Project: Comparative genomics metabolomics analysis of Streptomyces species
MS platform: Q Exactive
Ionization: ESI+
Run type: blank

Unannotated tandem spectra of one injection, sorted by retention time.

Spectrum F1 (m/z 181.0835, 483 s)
[116.9722] 999
[123.0418] 357
[139.9882] 285
[140.0682] 261
[181.0838] 235
[148.9618] 82
[98.9617] 76
[74.0970] 61

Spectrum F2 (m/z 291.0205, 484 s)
[238.9894] 999
[256.9997] 185
[263.0257] 184
[220.9788] 176
[249.0238] 125
[273.0604] 70
[281.0360] 58

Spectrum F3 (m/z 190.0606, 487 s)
[166.0226] 999
[167.0555] 639
[165.0215] 484
[169.0347] 409
[70.0376] 270
[166.9877] 215
[149.0449] 177
[148.9770] 152
[162.0553] 112
[96.9957] 91
[184.9563] 86
[151.0241] 80
[167.0166] 75
[97.9953] 68

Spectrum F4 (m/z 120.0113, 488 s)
[96.9957] 999
[115.0061] 149
[97.0081] 131
[120.0114] 107

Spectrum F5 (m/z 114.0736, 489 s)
[91.0579] 999
[73.0475] 227
[72.9378] 164
[90.9482] 127
[108.9587] 49
[71.0298] 49
[114.0739] 45

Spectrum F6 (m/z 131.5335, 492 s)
[88.0048] 999
[97.0100] 546
[115.9643] 252
[125.9612] 179
[71.9300] 97
[107.9508] 96
[72.9378] 85
[116.9724] 61
[90.9482] 51
[111.0206] 44

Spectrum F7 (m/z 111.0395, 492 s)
[88.0048] 999
[97.0100] 523
[79.0185] 51

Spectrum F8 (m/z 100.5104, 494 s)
[89.0025] 999
[98.0078] 638
[83.0498] 42
[83.0862] 40

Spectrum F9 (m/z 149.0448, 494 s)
[125.9612] 999
[107.9508] 457
[130.9666] 412
[89.9404] 247
[71.9300] 229
[72.9378] 97
[90.9482] 58

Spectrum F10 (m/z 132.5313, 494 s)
[89.0025] 999
[98.0077] 663
[117.9598] 254
[88.0048] 102
[97.0100] 68
[118.9678] 67
[112.0184] 57
[101.0117] 44

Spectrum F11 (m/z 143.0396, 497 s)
[79.0185] 999
[88.0237] 477
[120.0239] 459
[97.0081] 171
[70.0132] 151
[118.9676] 69

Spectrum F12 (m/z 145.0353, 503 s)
[122.0195] 999
[121.9664] 267
[97.0081] 141
[145.0354] 48
[100.0762] 42

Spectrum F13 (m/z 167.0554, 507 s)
[84.9603] 999
[102.9706] 324
[120.9810] 271
[167.0556] 108
[143.9968] 82
[138.9913] 43

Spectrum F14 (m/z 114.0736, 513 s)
[91.0579] 999
[73.0475] 234
[72.9378] 103
[90.9482] 68
[71.0298] 53
[114.0737] 53

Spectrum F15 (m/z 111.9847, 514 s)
[89.0025] 999
[98.0077] 568
[88.0048] 67

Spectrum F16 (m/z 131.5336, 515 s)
[88.0048] 999
[97.0100] 503
[115.9643] 270
[125.9611] 101
[71.9300] 62
[116.9724] 59
[107.9508] 54
[111.0205] 50
[72.9378] 46

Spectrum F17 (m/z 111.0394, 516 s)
[88.0048] 999
[97.0100] 526

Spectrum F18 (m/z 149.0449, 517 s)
[125.9612] 999
[130.9665] 440
[107.9508] 425
[71.9300] 242
[89.9403] 238
[72.9377] 91
[149.0444] 84
[121.0287] 74
[91.0583] 72
[90.9481] 50

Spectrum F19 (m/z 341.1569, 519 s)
[341.1580] 999
[323.1200] 268
[197.0785] 249
[253.1411] 164
[165.0480] 114
[164.0398] 99
[163.0330] 88
[97.0654] 70
[235.1298] 37
[139.0375] 31
[209.0787] 26
[311.7040] 26
[208.8870] 24
[157.8653] 22
[118.8474] 19

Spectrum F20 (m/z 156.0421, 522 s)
[156.0421] 999
[74.0971] 186
[72.9378] 165
[130.0629] 125
[114.9664] 112
[113.9641] 108
[73.9384] 94
[132.9758] 91
[90.9481] 83
[131.9745] 70
[108.9585] 49
[91.9485] 41
[110.0683] 32
[110.1047] 25
[135.1760] 19

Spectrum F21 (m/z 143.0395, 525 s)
[79.0185] 999
[88.0237] 469
[120.0238] 221
[70.0133] 130
[97.0081] 81
[118.9676] 44

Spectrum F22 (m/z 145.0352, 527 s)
[122.0195] 999
[121.9664] 375
[97.0081] 132
[100.0761] 48
[145.0353] 45

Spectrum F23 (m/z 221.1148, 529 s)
[221.1148] 999
[90.9771] 308
[175.0277] 83
[174.9848] 71
[157.0171] 53
[198.0011] 42
[163.0750] 33
[156.9698] 24
[200.2093] 19
[151.8346] 19
[145.0058] 19

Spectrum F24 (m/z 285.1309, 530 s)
[285.1307] 999
[123.0421] 365
[211.0940] 252
[197.0789] 242
[261.8946] 173
[220.9063] 160
[137.0576] 157
[233.8998] 145
[228.8938] 83
[116.9720] 55
[102.9453] 52
[86.0970] 50
[238.8788] 49

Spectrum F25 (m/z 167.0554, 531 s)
[84.9603] 999
[102.9707] 317
[120.9811] 266
[167.0556] 128
[143.9968] 82
[138.9915] 41

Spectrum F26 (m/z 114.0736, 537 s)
[91.0579] 999
[73.0475] 220
[72.9378] 205
[71.0298] 164
[90.9482] 147
[108.9586] 60
[114.0738] 53

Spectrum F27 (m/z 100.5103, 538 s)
[89.0025] 999
[98.0077] 596
[83.0497] 46
[83.0861] 44

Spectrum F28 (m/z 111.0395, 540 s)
[88.0048] 999
[97.0100] 487

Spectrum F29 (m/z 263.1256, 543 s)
[263.1254] 999
[221.0299] 516
[245.0663] 456
[171.0141] 96
[195.0507] 73
[128.0532] 42
[215.2205] 36
[205.0851] 30
[245.0448] 23
[120.9105] 22

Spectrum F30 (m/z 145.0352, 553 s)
[122.0195] 999
[121.9665] 727
[97.0081] 139
[100.0762] 64
[81.0150] 53
[145.0354] 50
[103.9560] 43

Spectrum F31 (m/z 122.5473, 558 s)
[79.0185] 999
[70.0132] 272
[88.0237] 245

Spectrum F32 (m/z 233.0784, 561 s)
[233.0785] 999
[212.9512] 170
[194.9404] 151
[184.9564] 107
[166.9462] 50
[186.9361] 39
[84.9605] 24
[158.9278] 22
[202.9648] 21
[107.0504] 20
[74.0189] 16
[82.9967] 15
[75.0667] 14

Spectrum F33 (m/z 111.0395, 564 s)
[88.0048] 999
[97.0100] 482

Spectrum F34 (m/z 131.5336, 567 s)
[88.0048] 999
[97.0100] 472
[115.9644] 252
[116.9724] 59
[111.0206] 50

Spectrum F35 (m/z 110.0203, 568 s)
[87.0046] 999
[77.9994] 116
[96.0098] 75
[72.9378] 45
[90.9482] 44

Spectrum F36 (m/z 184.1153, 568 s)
[95.0164] 999
[161.0993] 667
[81.0705] 510
[79.0216] 401
[93.0372] 376
[77.0060] 164
[118.9677] 142
[141.9836] 137
[115.9644] 119
[184.1143] 109
[119.9679] 74
[81.0010] 71
[133.9745] 67
[96.9954] 64
[75.0267] 60
[113.9641] 56
[113.0266] 50
[179.1099] 45
[118.0322] 44

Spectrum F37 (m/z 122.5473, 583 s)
[79.0185] 999
[70.0132] 271
[88.0237] 233

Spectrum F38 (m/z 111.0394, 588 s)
[88.0047] 999
[97.0099] 470

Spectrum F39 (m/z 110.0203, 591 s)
[87.0045] 999
[77.9993] 128
[96.0097] 61
[72.9377] 52

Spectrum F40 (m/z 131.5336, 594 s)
[88.0048] 999
[97.0099] 458
[115.9643] 264
[116.9722] 60
[111.0205] 59

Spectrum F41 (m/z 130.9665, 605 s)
[88.0047] 999
[87.0046] 525
[97.0100] 479
[115.9643] 247
[113.9639] 239
[125.9612] 70
[77.9993] 64
[111.0205] 55
[116.9721] 54
[86.0606] 45

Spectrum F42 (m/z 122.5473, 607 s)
[79.0184] 999
[70.0132] 274
[88.0237] 235

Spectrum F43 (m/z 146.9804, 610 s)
[123.9646] 999
[119.0494] 159
[91.0548] 91
[146.9806] 63
[105.9541] 48

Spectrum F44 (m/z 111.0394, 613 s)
[88.0048] 999
[97.0100] 489

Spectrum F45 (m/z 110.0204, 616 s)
[87.0046] 999
[77.9994] 127
[96.0098] 72
[72.9378] 50
[90.9482] 42

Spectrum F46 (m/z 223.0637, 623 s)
[223.0638] 999
[158.9722] 219
[112.9672] 207
[123.0806] 159
[165.1278] 124
[91.0580] 117
[209.0115] 111
[140.9621] 108
[107.0859] 104
[147.1168] 102
[195.1147] 97
[207.0324] 92
[109.1013] 88
[119.0859] 85
[123.1171] 85
[93.0701] 79
[199.9962] 78
[95.0859] 75
[73.0473] 70
[121.1012] 70
[135.0809] 67
[176.9813] 64

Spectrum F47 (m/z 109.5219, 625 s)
[87.0046] 999
[77.9993] 118
[96.0098] 72
[86.0069] 46

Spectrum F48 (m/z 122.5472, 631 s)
[79.0185] 999
[70.0132] 277
[88.0237] 239

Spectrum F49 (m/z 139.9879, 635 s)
[116.9722] 999
[74.0971] 697
[114.0893] 88
[139.9881] 63

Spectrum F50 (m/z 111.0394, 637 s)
[88.0048] 999
[97.0100] 469

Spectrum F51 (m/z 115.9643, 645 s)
[93.0372] 999
[74.9383] 574
[92.9487] 397
[75.0268] 206
[115.9644] 195
[110.9589] 126
[72.0286] 100

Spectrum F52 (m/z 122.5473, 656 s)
[79.0185] 999
[70.0133] 275
[88.0237] 231

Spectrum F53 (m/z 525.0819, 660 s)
[525.0823] 999
[497.0866] 328
[184.8891] 101
[483.3788] 37
[363.0484] 36
[443.0417] 31
[184.9042] 31
[405.7997] 30
[320.8645] 29
[269.2307] 26

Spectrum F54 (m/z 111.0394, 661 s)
[88.0048] 999
[97.0100] 501

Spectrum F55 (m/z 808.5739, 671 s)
[184.0734] 999
[86.0970] 252
[125.0000] 115
[146.9819] 79
[625.5173] 44
[808.5841] 40

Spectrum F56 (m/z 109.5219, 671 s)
[87.0046] 999
[77.9994] 119
[96.0098] 72
[86.0070] 45
[74.9983] 41

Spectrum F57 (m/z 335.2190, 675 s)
[335.2189] 999
[247.2033] 202
[317.2078] 134
[273.2174] 41
[277.1395] 38
[217.0632] 31
[86.0970] 27
[203.0816] 26
[91.9549] 22

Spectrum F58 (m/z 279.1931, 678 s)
[219.0569] 999
[279.1930] 361
[201.0464] 66
[149.0230] 44
[173.0518] 40

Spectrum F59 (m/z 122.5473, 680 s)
[79.0185] 999
[88.0237] 262
[70.0132] 257

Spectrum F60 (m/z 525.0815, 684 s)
[525.0818] 999
[497.0862] 356
[184.8893] 109
[252.8768] 45
[455.0767] 39
[105.9641] 35
[90.9776] 33
[498.8615] 31
[313.3125] 30
[305.9807] 27
[196.8466] 26
[71.0942] 22
